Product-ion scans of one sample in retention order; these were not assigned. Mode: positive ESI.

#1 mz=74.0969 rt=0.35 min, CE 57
(53.9464 1.2), (57.0329 1.1), (74.0969 100.0)

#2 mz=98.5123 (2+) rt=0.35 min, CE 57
(55.6467 5.5), (55.9350 33.5), (56.9428 100.0), (57.9353 11.8), (57.9431 7.0), (72.9377 85.0), (73.8324 4.8), (80.1070 5.4), (87.0046 31.2), (90.7453 6.2), (90.9482 20.8), (96.0099 9.0), (106.5429 5.7), (111.3804 5.7), (113.9637 23.3), (131.9745 6.9), (166.7709 5.4)

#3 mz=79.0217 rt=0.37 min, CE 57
(61.0112 23.2), (62.0191 7.3), (62.9905 3.7), (63.9983 100.0), (79.0217 97.2)

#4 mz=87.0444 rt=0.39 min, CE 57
(56.5297 1.6), (87.0445 100.0)

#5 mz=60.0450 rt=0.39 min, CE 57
(60.0450 100.0), (60.0815 1.5)

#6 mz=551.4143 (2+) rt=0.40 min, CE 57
(81.0703 41.9), (83.0861 21.6), (85.1016 31.9), (88.9686 20.0), (90.9479 31.0), (95.0859 62.4), (97.1017 22.2), (109.1011 27.3), (134.9738 18.0), (146.9738 31.7), (164.9846 76.4), (239.2369 26.8), (253.1439 14.6), (267.2684 38.9), (313.2738 52.2), (329.1757 14.0), (335.1674 13.1), (337.1823 18.1), (341.3052 100.0), (347.1872 13.6), (355.1931 15.5), (357.2098 38.9), (372.2607 34.3), (375.2203 27.8), (385.2018 25.9), (386.2725 13.5), (403.2129 16.5), (413.2352 46.7), (431.2462 32.3), (459.2404 17.4), (477.2501 19.2), (487.2741 30.4), (495.2648 19.6), (505.2820 40.5), (669.4724 17.7), (725.5051 20.7)

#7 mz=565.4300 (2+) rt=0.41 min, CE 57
(81.0704 27.6), (83.0861 14.8), (85.1017 23.7), (88.9688 14.0), (90.9480 16.8), (95.0858 43.5), (97.1017 19.9), (109.1015 19.8), (115.6017 8.8), (146.9741 14.0), (164.9848 47.7), (180.8885 20.0), (206.7132 9.1), (267.2678 36.3), (281.2962 20.1), (282.2791 52.1), (299.3047 16.0), (310.3105 47.3), (313.2740 11.9), (327.3374 19.1), (337.1828 12.1), (341.3061 100.0), (355.1920 13.8), (357.2069 39.5), (375.2199 22.3), (386.2128 12.7), (386.2763 27.5), (399.7203 27.1), (400.2198 34.7), (413.2350 44.3), (431.2431 37.7), (487.2728 20.4), (505.2833 38.6), (679.4937 10.8), (697.5150 13.4), (753.5312 15.3)

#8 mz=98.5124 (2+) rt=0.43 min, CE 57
(55.9351 31.9), (56.9428 100.0), (62.6025 8.4), (65.2080 8.7), (72.9377 69.7), (77.6311 9.8), (87.0046 36.3), (90.9482 21.4), (101.4610 7.8), (113.9639 25.5), (116.8492 8.3), (120.1421 11.1), (126.1395 10.2)

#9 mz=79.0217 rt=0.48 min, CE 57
(61.0112 23.3), (62.0191 7.5), (62.9905 3.9), (63.9983 100.0), (79.0217 98.3)

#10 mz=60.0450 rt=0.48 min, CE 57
(60.0450 100.0), (60.0813 1.4)

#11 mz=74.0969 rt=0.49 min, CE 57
(56.0501 3.9), (57.0341 2.4), (57.0704 2.5), (74.0969 100.0)

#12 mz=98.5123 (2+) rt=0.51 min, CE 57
(53.0390 6.4), (55.0548 11.5), (55.9350 28.7), (56.9428 100.0), (57.9354 9.1), (68.6601 6.0), (70.0657 23.9), (71.9297 6.2), (72.9376 93.1), (73.9377 7.3), (82.0656 7.6), (85.6618 5.7), (87.0042 19.7), (90.9479 41.4), (96.0095 8.2), (107.7518 7.1), (108.9582 9.5), (112.9334 6.4), (113.9638 18.1), (131.6050 5.9), (131.9745 14.0), (134.7774 6.0), (163.6312 6.2), (197.0511 5.9)

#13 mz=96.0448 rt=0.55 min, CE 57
(68.0501 6.7), (96.0448 100.0)

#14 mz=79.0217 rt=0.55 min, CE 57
(61.0113 23.0), (62.0191 7.5), (62.9905 3.9), (63.9983 100.0), (79.0217 91.2)

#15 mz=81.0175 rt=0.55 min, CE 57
(63.0070 23.9), (64.0149 7.5), (64.9863 3.7), (65.9941 100.0), (81.0175 97.2)

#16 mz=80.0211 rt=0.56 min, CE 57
(62.0107 11.0), (62.0146 28.0), (62.9905 2.6), (63.0184 3.4), (63.0224 9.2), (63.9983 68.7), (64.9977 46.3), (65.0016 57.0), (80.0211 24.2), (80.0251 100.0)

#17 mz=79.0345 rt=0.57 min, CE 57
(61.0112 24.4), (62.0190 7.4), (62.9905 3.9), (63.9983 100.0)

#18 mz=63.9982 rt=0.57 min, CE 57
(50.2992 1.1), (59.9671 8.7), (63.9983 100.0)

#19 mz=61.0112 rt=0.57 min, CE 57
(59.9670 4.6), (61.0112 100.0), (61.0403 1.5)

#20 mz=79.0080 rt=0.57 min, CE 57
(61.0112 23.0), (62.0190 7.2), (62.9905 3.9), (63.9983 100.0)

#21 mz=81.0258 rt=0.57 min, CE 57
(63.0070 23.6), (64.0148 7.2), (64.9862 4.2), (65.9941 100.0)

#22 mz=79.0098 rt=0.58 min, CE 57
(61.0112 22.4), (62.0190 7.3), (62.9905 3.8), (63.9983 100.0)

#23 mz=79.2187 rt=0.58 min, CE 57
(61.0112 22.6), (62.0190 7.2), (62.9905 4.1), (63.9983 100.0)

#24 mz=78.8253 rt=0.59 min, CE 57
(61.0112 22.7), (62.0190 7.5), (62.9905 3.9), (63.9983 100.0)

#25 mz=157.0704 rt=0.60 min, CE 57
(61.0111 5.1), (63.9983 21.2), (79.0217 100.0)

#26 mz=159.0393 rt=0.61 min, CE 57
(61.0112 4.9), (63.0070 5.1), (63.9983 23.0), (65.9940 22.2), (79.0217 100.0), (81.0175 93.0)

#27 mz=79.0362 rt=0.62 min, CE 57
(61.0112 22.7), (62.0191 7.2), (62.9905 3.8), (63.9983 100.0)

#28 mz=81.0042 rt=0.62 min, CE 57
(63.0070 23.7), (64.0148 7.3), (64.9862 3.7), (65.9941 100.0)

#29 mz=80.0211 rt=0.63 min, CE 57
(62.0106 14.0), (62.0146 40.6), (62.9904 3.4), (63.0184 4.6), (63.0224 12.5), (63.9983 100.0), (64.9977 68.1), (65.0017 83.2), (80.0209 38.3)

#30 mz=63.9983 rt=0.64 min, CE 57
(53.3229 2.2), (59.9670 7.2), (63.9983 100.0)

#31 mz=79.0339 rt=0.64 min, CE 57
(61.0112 22.6), (62.0190 6.8), (62.9905 4.1), (63.9983 100.0)

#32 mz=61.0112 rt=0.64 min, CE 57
(50.3558 1.3), (61.0112 100.0)

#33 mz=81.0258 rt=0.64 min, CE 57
(63.0070 23.9), (64.0148 7.6), (64.9863 3.8), (65.9941 100.0)

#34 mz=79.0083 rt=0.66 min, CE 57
(61.0112 22.8), (62.0191 7.3), (62.9905 3.6), (63.9983 100.0)

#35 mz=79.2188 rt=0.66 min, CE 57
(61.0112 23.2), (62.0190 7.2), (62.9905 3.8), (63.9983 100.0)

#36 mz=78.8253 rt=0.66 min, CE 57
(61.0113 21.9), (62.0191 6.9), (62.9905 4.1), (63.9983 100.0)

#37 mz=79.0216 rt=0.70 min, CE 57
(61.0113 24.3), (62.0191 7.2), (62.9905 3.3), (63.9983 100.0), (79.0217 97.8)

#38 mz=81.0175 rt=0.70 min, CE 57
(63.0070 22.7), (64.0148 6.4), (64.9863 4.0), (65.9941 100.0), (81.0175 93.7)

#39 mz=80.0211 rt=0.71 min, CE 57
(62.0106 9.7), (62.0146 26.7), (62.9905 2.3), (63.0184 3.2), (63.0224 8.4), (63.9983 66.6), (64.9977 42.0), (65.0016 54.4), (80.0209 24.7), (80.0251 100.0)

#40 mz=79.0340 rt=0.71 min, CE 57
(61.0112 23.6), (62.0190 7.3), (62.9904 3.8), (63.9983 100.0)

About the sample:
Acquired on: Thermo Q Exactive HF hybrid Orbitrap
Material: bacterial growth medium
Treatment: Zolmitriptan
Run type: medium control
Medium: Brain Heart Infusion
Dose: 20 µM
Sample: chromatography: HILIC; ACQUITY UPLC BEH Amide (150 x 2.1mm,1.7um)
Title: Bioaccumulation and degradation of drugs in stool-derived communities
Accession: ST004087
